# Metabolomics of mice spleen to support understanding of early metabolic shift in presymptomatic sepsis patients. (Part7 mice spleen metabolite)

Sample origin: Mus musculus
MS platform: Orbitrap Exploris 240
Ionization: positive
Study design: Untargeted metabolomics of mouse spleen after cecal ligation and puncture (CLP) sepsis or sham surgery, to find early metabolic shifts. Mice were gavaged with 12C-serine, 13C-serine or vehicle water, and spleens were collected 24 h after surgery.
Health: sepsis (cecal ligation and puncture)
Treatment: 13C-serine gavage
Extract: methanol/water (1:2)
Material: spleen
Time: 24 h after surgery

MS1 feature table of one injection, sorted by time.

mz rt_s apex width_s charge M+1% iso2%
390.214 335 1.2e6 3 1 24 -
247.111 335 9.7e5 20 1 12 -
551.335 335 7.3e5 3 - - -
485.308 335 5.6e5 3 - - -
974.802 335 3.6e5 3 - - -
304.187 335 3.5e5 3 - - -
775.246 335 3.1e6 3 1 59 -
969.307 335 2.8e6 3 1 19 -
969.056 335 2.4e6 4 2 94 -
969.808 335 1.5e6 3 - - -
968.805 335 1.3e6 3 - - -
452.741 335 1.2e6 3 2 55 -
424.229 335 1.2e6 3 2 45 -
150.058 335 1.1e6 3 - - -
364.209 335 1.1e6 3 3 40 -
271.109 335 1.0e6 4 - - -
361.208 335 6.4e5 3 - - -
393.250 335 5.0e5 3 - - -
304.150 335 4.7e5 3 - - -
778.249 335 4.3e5 3 - - -
779.842 335 4.1e5 3 - - -
786.429 335 4.1e5 3 - - -
185.128 335 3.5e5 5 - - -
778.651 335 3.1e5 3 - - -
393.733 336 1.4e6 3 2 39 -
602.387 336 9.5e5 3 1 28 -
390.740 336 8.7e5 3 2 37 -
646.541 336 7.5e5 3 3 70 -
542.330 336 7.2e5 3 - - -
473.308 336 7.2e5 3 - - -
646.373 336 6.7e5 3 3 91 -
417.246 336 5.4e5 2 - - -
468.257 336 5.1e5 3 - - -
730.836 336 4.5e5 3 - - -
786.229 336 3.9e5 2 - - -
786.631 336 3.7e5 3 - - -
646.206 336 3.6e5 3 - - -
459.274 336 3.5e5 3 - - -
525.280 336 3.3e5 3 - - -
778.449 336 3.2e5 4 - - -
730.635 336 3.2e5 3 - - -
213.160 337 9.0e5 3 - - -
418.230 337 8.0e5 3 1 18 -
630.010 337 5.6e5 3 3 76 -
310.174 337 5.3e5 3 - - -
545.307 337 3.6e5 3 - - -
423.236 337 3.2e5 3 - - -
260.160 337 3.3e6 3 1 13 -
485.358 337 1.5e6 3 - - -
318.166 337 1.5e6 3 1 14 -
801.251 337 1.4e6 3 - - -
801.050 337 1.2e6 3 1 18 -
801.452 337 1.1e6 3 - - -
801.652 337 7.3e5 3 - - -
282.142 337 6.9e5 3 - - -
800.851 337 6.1e5 3 1 69 -
527.282 337 4.3e5 5 - - -
242.150 337 3.9e5 3 - - -
300.155 337 3.6e5 3 - - -
340.148 337 3.0e5 2 - - -
785.847 338 2.2e6 3 - - -
785.446 338 2.1e6 3 1 16 -
283.129 338 1.6e6 3 - - -
384.685 338 1.4e6 3 2 35 -
786.049 338 1.2e6 3 - - -
442.199 338 1.2e6 3 2 40 -
785.246 338 1.1e6 3 1 64 -
290.171 338 9.3e5 3 - - -
316.212 338 7.1e5 3 - - -
671.135 338 6.2e5 4 2 49 -
157.134 338 5.5e5 3 - - -
225.121 338 4.9e5 3 - - -
321.099 338 4.5e5 3 - - -
670.884 338 4.5e5 3 2 133 -
522.296 338 3.5e5 3 3 132 -
654.707 338 3.1e5 3 3 96 -
312.153 338 3.0e5 3 - - -
320.182 339 2.9e6 3 1 14 -
275.100 339 2.5e6 3 1 12 -
785.647 339 2.5e6 3 - - -
399.266 339 2.4e6 3 2 42 -
505.229 339 2.2e6 2 - - -
136.076 339 1.9e6 3 - - -
342.164 339 1.5e6 3 - - -
284.160 339 6.1e5 3 - - -
504.296 339 5.8e5 3 - - -
347.177 339 5.7e5 3 2 34 -
236.092 339 5.1e5 3 - - -
475.288 339 4.4e5 3 - - -
291.074 339 4.2e5 3 - - -
689.145 339 3.7e5 3 - - -
340.198 339 3.5e5 3 - - -
390.177 339 3.4e5 3 - - -
688.895 339 3.4e5 3 2 59 -
331.234 339 1.9e6 3 1 17 -
542.837 339 1.2e6 3 2 57 -
415.279 339 6.1e5 3 - - -
533.260 339 5.5e5 2 - - -
387.219 339 3.1e5 2 - - -
286.176 340 2.1e6 3 - - -
319.140 340 1.0e6 3 - - -
89.060 340 9.4e5 4 - - -
133.086 340 9.3e5 3 - - -
306.179 340 8.4e5 3 - - -
324.192 340 8.3e5 3 - - -
217.105 340 6.7e5 3 - - -
611.351 340 6.0e5 3 - - -
384.722 340 5.5e5 3 - - -
519.535 340 5.4e5 3 - - -
519.284 340 5.3e5 3 - - -
379.209 340 5.0e5 3 - - -
637.821 340 4.5e5 3 - - -
345.213 340 4.4e5 4 - - -
177.112 340 3.6e5 3 - - -
547.310 340 3.2e5 5 - - -
359.240 341 2.7e6 3 - - -
401.287 341 1.7e6 3 - - -
536.804 341 1.5e6 4 2 55 -
132.102 341 1.0e6 6 - - -
449.790 341 8.8e5 3 2 48 -
382.245 341 5.4e5 3 - - -
274.176 341 5.4e5 3 - - -
317.210 341 5.0e5 3 3 46 -
189.123 341 4.0e5 3 - - -
475.312 341 3.8e5 3 - - -
631.868 341 3.6e5 4 3 125 -
294.145 341 3.3e5 3 - - -
292.133 341 3.2e6 3 1 12 -
758.641 341 2.8e6 3 - - -
947.549 341 2.7e6 3 1 13 -
757.840 341 2.6e6 3 1 52 -
241.116 341 2.3e6 3 - - -
947.298 341 2.2e6 3 2 96 -
948.050 341 1.3e6 3 - - -
947.047 341 1.2e6 3 - - -
401.240 341 1.0e6 3 - - -
173.128 341 8.9e5 3 - - -
496.628 341 8.7e5 3 3 92 -
201.123 341 8.1e5 3 - - -
346.137 341 6.4e5 3 - - -
331.198 341 6.0e5 3 - - -
357.213 341 5.9e5 4 - - -
444.294 341 5.5e5 3 - - -
632.035 341 5.3e5 3 - - -
744.439 341 4.6e5 3 2 87 -
222.144 341 3.8e5 3 - - -
768.823 341 3.7e5 3 - - -
761.044 341 3.2e5 3 - - -
762.637 341 3.0e5 3 - - -
632.369 341 2.9e5 3 - - -
769.025 341 2.9e5 3 - - -
418.907 342 8.5e5 3 3 72 -
351.166 342 7.6e5 3 - - -
345.250 342 7.1e5 3 - - -
627.857 342 5.2e5 3 2 97 -
608.971 342 3.9e5 3 3 80 -
762.436 342 3.1e5 3 - - -
437.250 342 3.0e5 3 - - -
340.184 343 5.1e5 3 - - -
478.807 343 4.6e5 3 - - -
457.775 343 3.6e5 4 2 63 -
462.270 343 2.9e5 3 2 56 -
233.149 343 1.7e6 3 - - -
406.274 343 1.2e6 3 - - -
373.281 343 9.7e5 4 1 20 -
213.160 343 7.8e5 3 - - -
562.315 343 7.6e5 3 2 56 -
430.302 343 7.5e5 3 - - -
565.259 343 6.5e5 3 - - -
515.283 343 5.6e5 4 - - -
375.224 343 5.4e5 3 - - -
300.192 343 4.1e5 5 - - -
530.282 343 4.0e5 3 - - -
610.283 343 4.0e5 3 - - -
640.368 343 3.9e5 4 - - -
323.200 343 3.7e5 3 - - -
72.081 344 2.7e6 3 - - -
768.240 344 2.7e6 3 - - -
959.798 344 2.6e6 3 2 73 -
960.048 344 2.3e6 3 1 20 -
768.040 344 2.2e6 3 1 13 -
783.844 344 2.1e6 3 - - -
768.441 344 1.8e6 3 - - -
268.127 344 1.6e6 3 - - -
229.118 344 1.6e6 3 - - -
225.121 344 1.6e6 3 - - -
783.644 344 1.4e6 3 1 19 -
778.450 344 1.4e6 3 1 15 -
778.249 344 1.4e6 3 1 13 -
784.045 344 1.4e6 3 - - -
960.550 344 1.3e6 3 - - -
768.642 344 1.1e6 3 - - -
778.652 344 1.1e6 3 - - -
784.245 344 1.1e6 3 - - -
767.839 344 1.1e6 3 1 63 -
783.444 344 1.0e6 3 1 46 -
959.547 344 1.0e6 3 - - -
654.029 344 9.2e5 3 3 110 -
104.071 344 9.0e5 3 - - -
317.161 344 8.3e5 3 - - -
